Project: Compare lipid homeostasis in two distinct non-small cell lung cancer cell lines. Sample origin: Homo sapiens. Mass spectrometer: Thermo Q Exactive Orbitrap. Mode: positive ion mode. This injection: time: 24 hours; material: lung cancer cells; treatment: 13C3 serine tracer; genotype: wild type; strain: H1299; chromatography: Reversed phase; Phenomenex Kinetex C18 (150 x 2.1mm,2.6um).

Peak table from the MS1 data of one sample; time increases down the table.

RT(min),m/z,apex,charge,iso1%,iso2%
18.48,832.779,5.4e5,-,-,-
18.48,856.799,1.5e5,-,-,-
18.49,846.827,1.4e6,-,-,-
18.49,835.790,1.1e6,-,-,-
18.49,843.817,9.4e5,-,-,-
18.49,833.783,8.7e5,-,-,-
18.49,1430.012,7.4e5,-,-,-
18.49,1451.994,5.3e5,-,-,-
18.49,831.776,4.8e5,-,-,-
18.49,1432.019,3.4e5,-,-,-
18.49,1447.039,2.8e5,-,-,-
18.49,894.755,2.1e5,-,-,-
18.50,837.796,1.0e6,1,58,-
18.50,1572.430,1.8e5,-,-,-
18.50,828.766,1.6e5,-,-,-
18.55,1573.431,2.7e5,1,132,-
18.55,825.695,2.9e5,-,-,-
18.55,1576.429,2.2e5,-,-,-
18.60,1575.430,2.7e5,-,-,-
18.60,938.861,2.4e5,-,-,-
18.65,1057.869,8.3e5,1,87,48
18.65,1116.979,6.4e5,1,91,-
18.65,1296.953,2.2e5,-,-,-
18.65,1135.829,2.1e5,-,-,-
18.65,1298.955,1.9e5,-,-,-
18.65,1119.982,1.7e5,-,-,-
18.65,1263.080,1.6e5,-,-,-
18.66,988.927,3.9e5,1,76,-
18.66,925.788,3.1e5,-,-,-
18.66,1224.936,1.9e5,-,-,-
18.67,1237.988,4.3e5,-,-,-
18.68,664.603,2.1e5,1,51,-
18.69,926.794,1.6e5,-,-,-
18.70,924.784,4.3e5,-,-,-
18.74,896.771,2.1e5,-,-,-
18.78,939.859,2.2e5,-,-,-
18.78,1281.963,1.6e5,-,-,-
18.79,914.759,1.9e5,-,-,-
18.80,901.786,9.7e5,1,38,14
18.80,1278.960,4.0e5,-,-,-
18.80,1118.982,3.2e5,-,-,-
18.80,738.734,1.8e5,1,51,-
18.81,905.735,2.4e5,-,-,-
18.83,845.701,1.8e5,-,-,-
18.84,601.519,5.3e5,-,-,-
18.84,1479.013,4.3e5,1,47,-
18.84,1458.035,3.5e5,-,-,-
18.87,829.726,1.5e6,-,-,-
18.87,1456.029,7.5e5,1,91,-
18.87,903.726,5.3e5,-,-,-
18.87,904.730,4.9e5,-,-,-
18.87,1478.010,4.8e5,-,-,-
18.87,1473.055,2.8e5,1,103,-
18.87,602.522,2.5e5,-,-,-
18.87,831.733,2.4e5,-,-,-
18.89,830.729,8.1e5,-,-,-
18.89,551.504,3.8e5,-,-,-
18.89,915.763,1.6e5,-,-,-
18.89,1156.857,1.5e5,-,-,-
18.94,894.914,2.7e5,-,-,-
18.97,889.806,1.3e6,1,33,-
18.98,898.789,7.0e5,1,56,-
18.98,1076.899,2.4e5,-,-,-
18.99,887.893,8.2e5,1,82,93
18.99,782.724,8.0e5,1,55,-
18.99,886.890,6.2e5,-,-,-
18.99,892.828,4.7e5,-,-,-
19.00,875.853,1.5e6,1,75,-
19.00,879.866,1.0e6,1,57,64
19.00,878.863,8.9e5,-,-,-
19.00,891.907,7.1e5,1,64,68
19.00,883.880,5.8e5,1,86,109
19.00,895.918,2.5e5,-,-,-
19.02,864.816,6.1e5,-,-,-
19.02,893.760,2.4e5,-,-,-
19.03,877.860,1.4e6,-,-,-
19.03,870.836,5.8e5,-,-,-
19.03,851.772,2.3e5,-,-,-
19.04,866.823,4.4e5,-,-,-
19.04,880.810,1.6e5,-,-,-
19.08,869.833,5.7e5,-,-,-
19.10,873.846,1.3e6,1,85,-
19.10,861.806,9.8e5,1,76,105
19.10,871.839,9.2e5,-,-,-
19.10,1202.336,8.9e5,1,117,-
19.10,865.819,7.7e5,-,-,-
19.10,859.799,6.2e5,-,-,-
19.10,857.793,3.3e5,-,-,-
19.10,1155.857,3.2e5,-,-,-
19.10,855.786,1.6e5,-,-,-
19.11,745.669,1.1e6,-,-,-
19.11,872.843,8.6e5,-,-,-
19.11,858.796,3.6e5,-,-,-
19.11,856.789,2.0e5,-,-,-
19.14,860.803,5.9e5,-,-,-
19.14,749.621,2.5e5,1,64,17
19.15,846.756,1.4e6,1,64,28
19.15,849.766,6.6e5,1,43,-
19.15,746.673,3.3e5,-,-,-
19.15,870.755,2.0e5,1,59,20
